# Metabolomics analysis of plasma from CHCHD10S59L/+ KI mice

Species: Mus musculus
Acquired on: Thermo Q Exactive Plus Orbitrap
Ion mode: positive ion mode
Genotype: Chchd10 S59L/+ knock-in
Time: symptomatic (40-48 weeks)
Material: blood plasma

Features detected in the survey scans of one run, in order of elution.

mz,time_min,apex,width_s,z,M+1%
207.039,1.41,1.3e6,2,-,-
179.026,1.41,1.2e6,2,-,-
247.206,1.41,8.5e5,3,-,-
292.200,1.41,7.9e5,3,-,-
335.232,1.41,6.8e5,3,-,-
383.303,1.41,2.0e6,3,-,-
139.076,1.41,1.9e6,8,-,-
174.113,1.41,1.7e6,7,-,-
128.107,1.41,1.5e6,8,-,-
233.191,1.41,6.4e5,2,-,-
138.092,1.41,5.9e5,7,-,-
338.343,1.41,5.2e5,3,-,-
369.240,1.41,5.2e5,4,-,-
381.237,1.41,5.0e5,3,-,-
548.327,1.41,4.1e5,3,-,-
127.076,1.41,1.5e6,6,-,-
277.181,1.41,1.5e6,4,1,21
241.159,1.41,5.7e5,2,-,-
261.186,1.41,5.0e5,2,-,-
221.129,1.41,4.3e5,6,-,-
250.217,1.42,1.0e6,3,-,-
258.186,1.42,9.5e5,4,-,-
550.305,1.42,6.1e5,2,-,-
363.265,1.42,5.0e5,3,-,-
492.381,1.42,4.9e5,2,-,-
377.185,1.42,4.3e5,8,-,-
177.128,1.42,3.7e5,3,-,-
73.029,1.42,3.4e5,8,-,-
82.074,1.42,3.3e5,5,-,-
259.170,1.42,1.9e6,3,-,-
349.190,1.42,8.1e5,5,-,-
371.255,1.42,6.1e5,5,-,-
241.192,1.42,4.6e5,4,-,-
304.192,1.42,4.5e5,2,-,-
137.071,1.42,3.5e5,2,-,-
79.055,1.43,1.1e6,5,-,-
317.063,1.43,9.9e5,3,-,-
193.144,1.43,8.9e5,6,-,-
141.959,1.43,8.8e5,7,-,-
231.175,1.43,7.1e5,2,-,-
185.118,1.43,4.5e5,7,-,-
319.122,1.43,4.0e5,3,-,-
147.052,1.43,3.8e5,5,-,-
402.151,1.43,3.1e5,3,-,-
397.271,1.43,2.2e6,6,1,25
227.176,1.43,1.7e6,5,-,-
336.229,1.43,1.2e6,2,1,19
400.154,1.43,7.5e5,3,-,-
99.081,1.43,6.1e5,5,-,-
207.077,1.43,4.0e5,6,-,-
146.060,1.44,1.7e6,7,-,-
139.988,1.44,7.7e5,16,-,-
369.287,1.44,6.7e5,6,-,-
518.358,1.44,5.8e5,4,-,-
238.063,1.44,1.7e6,7,1,17
144.983,1.44,4.8e5,13,-,-
217.192,1.44,4.8e5,5,-,-
406.308,1.44,3.1e5,5,-,-
233.186,1.45,1.0e6,4,-,-
170.095,1.45,5.3e5,2,-,-
195.123,1.45,3.4e5,21,-,-
168.102,1.45,1.5e6,9,-,-
113.060,1.45,4.0e5,7,-,-
172.122,1.45,4.0e5,1,-,-
237.170,1.45,3.3e5,6,-,-
103.055,1.45,6.3e5,5,-,-
774.034,1.45,3.1e5,8,-,-
160.061,1.45,3.1e5,5,-,-
169.086,1.46,5.5e5,8,-,-
549.311,1.46,3.5e5,3,-,-
194.118,1.47,8.1e5,38,-,-
350.214,1.47,8.1e5,6,-,-
644.496,1.47,3.1e5,3,-,-
299.234,1.47,1.8e6,5,1,21
247.108,1.47,1.1e6,5,-,-
329.235,1.47,6.8e5,4,-,-
365.185,1.47,5.0e5,4,-,-
85.066,1.47,4.8e5,6,-,-
130.066,1.47,3.5e5,7,-,-
159.092,1.47,2.9e5,3,-,-
206.082,1.47,2.9e5,5,-,-
158.154,1.48,6.4e5,18,-,-
275.165,1.48,6.1e5,4,-,-
402.133,1.48,3.7e5,4,-,-
108.081,1.48,3.4e5,6,-,-
274.181,1.48,2.9e5,3,-,-
67.055,1.48,1.4e6,2,-,-
315.192,1.48,1.2e6,8,-,-
131.050,1.48,7.9e5,4,-,-
362.214,1.48,7.4e5,7,-,-
341.281,1.48,3.9e5,2,-,-
391.285,1.48,3.5e5,13,-,-
352.269,1.48,3.4e5,6,-,-
666.491,1.48,3.3e5,5,-,-
373.290,1.48,3.1e5,1,-,-
388.188,1.48,3.1e5,6,-,-
265.165,1.48,3.0e5,3,-,-
310.202,1.49,1.7e6,11,-,-
151.076,1.49,1.5e6,9,-,-
83.086,1.49,1.3e6,10,-,-
292.192,1.49,1.2e6,11,1,21
157.106,1.49,5.8e5,7,-,-
269.187,1.49,3.0e5,6,-,-
133.069,1.49,2.9e5,9,-,-
344.263,1.49,9.9e5,11,-,-
315.265,1.49,7.5e5,4,-,-
201.103,1.49,4.7e5,8,-,-
188.071,1.49,4.5e5,5,-,-
181.069,1.49,3.2e5,4,-,-
130.025,1.49,3.2e5,6,-,-
213.095,1.50,7.7e5,9,-,-
254.058,1.50,2.1e6,4,1,14
365.243,1.50,8.7e5,7,-,-
144.110,1.50,7.6e5,8,-,-
233.101,1.51,1.6e6,9,-,-
125.060,1.51,7.8e5,8,-,-
208.134,1.51,6.9e5,10,-,-
377.200,1.51,5.2e5,3,-,-
590.428,1.51,3.4e5,4,-,-
194.082,1.51,7.5e5,3,-,-
142.087,1.51,7.2e5,13,-,-
76.040,1.51,3.7e5,4,-,-
637.470,1.51,3.3e5,4,-,-
67.055,1.52,1.0e6,2,-,-
281.268,1.52,3.6e5,2,-,-
234.098,1.52,3.9e5,22,-,-
150.092,1.52,3.9e5,8,-,-
372.314,1.52,3.6e5,4,-,-
111.045,1.52,3.3e5,5,-,-
608.449,1.53,4.2e5,2,-,-
121.029,1.53,5.4e5,3,-,-
717.526,1.53,4.7e5,5,-,-
137.060,1.53,3.2e5,7,-,-
364.209,1.53,3.1e5,5,-,-
325.188,1.54,1.1e6,3,-,-
208.097,1.54,4.4e5,6,-,-
325.404,1.54,5.1e5,6,-,-
245.060,1.54,3.1e5,12,-,-
576.426,1.54,3.0e5,3,-,-
120.081,1.54,7.0e5,5,-,-
72.082,1.54,3.4e5,11,-,-
548.326,1.54,3.2e5,6,-,-
383.266,1.54,3.1e5,10,-,-
296.242,1.55,4.9e5,6,-,-
204.058,1.55,4.3e5,7,-,-
347.125,1.55,4.0e5,5,-,-
81.071,1.55,1.1e6,1,-,-
127.051,1.55,7.4e5,6,-,-
243.171,1.55,4.8e5,3,-,-
230.151,1.55,4.5e5,8,-,-
374.209,1.55,4.3e5,7,-,-
179.044,1.55,4.0e5,7,-,-
305.176,1.55,3.3e5,16,-,-
223.989,1.56,7.2e5,19,-,-
149.024,1.56,4.7e5,27,-,-
746.547,1.56,3.5e5,3,-,-
177.047,1.56,1.3e6,8,-,-
534.328,1.56,7.6e5,3,-,-
533.335,1.56,6.9e5,4,-,-
142.078,1.56,3.4e5,7,-,-
241.159,1.56,3.2e5,5,-,-
172.097,1.57,5.5e5,7,-,-
659.484,1.57,4.2e5,6,2,55
710.518,1.57,3.6e5,7,-,-
233.191,1.57,3.4e5,6,-,-
249.186,1.57,3.3e5,6,-,-
72.045,1.57,7.9e5,6,-,-
319.201,1.57,4.1e5,8,-,-
256.155,1.57,3.4e5,8,-,-
532.331,1.58,2.1e6,4,-,-
409.190,1.58,2.1e6,3,1,20
374.200,1.58,1.0e6,9,-,-
97.040,1.58,9.8e5,5,-,-
349.177,1.58,6.2e5,7,-,-
347.195,1.58,4.3e5,5,-,-
365.172,1.58,4.3e5,4,-,-
634.454,1.58,3.8e5,4,-,-
302.217,1.58,3.7e5,6,-,-
251.103,1.58,1.7e6,5,1,13
384.287,1.58,1.3e6,6,1,28
342.276,1.58,6.0e5,9,-,-
519.336,1.58,4.8e5,4,-,-
532.296,1.58,4.2e5,5,-,-
630.463,1.58,3.9e5,5,-,-
376.197,1.58,3.8e5,9,-,-
387.250,1.58,3.6e5,7,-,-
115.095,1.58,3.1e5,5,-,-
379.179,1.58,1.1e6,3,1,24
276.163,1.58,5.5e5,3,-,-
262.181,1.58,3.9e5,13,-,-
238.144,1.58,3.2e5,8,-,-
300.237,1.58,3.2e5,4,-,-
329.006,1.58,3.1e5,3,-,-
202.108,1.59,1.2e6,4,-,-
167.071,1.59,7.4e5,5,-,-
351.227,1.59,5.2e5,6,-,-
375.204,1.59,3.3e5,7,-,-
184.097,1.59,1.7e6,4,1,23
184.986,1.59,6.0e5,15,-,-
147.085,1.59,5.2e5,27,-,-
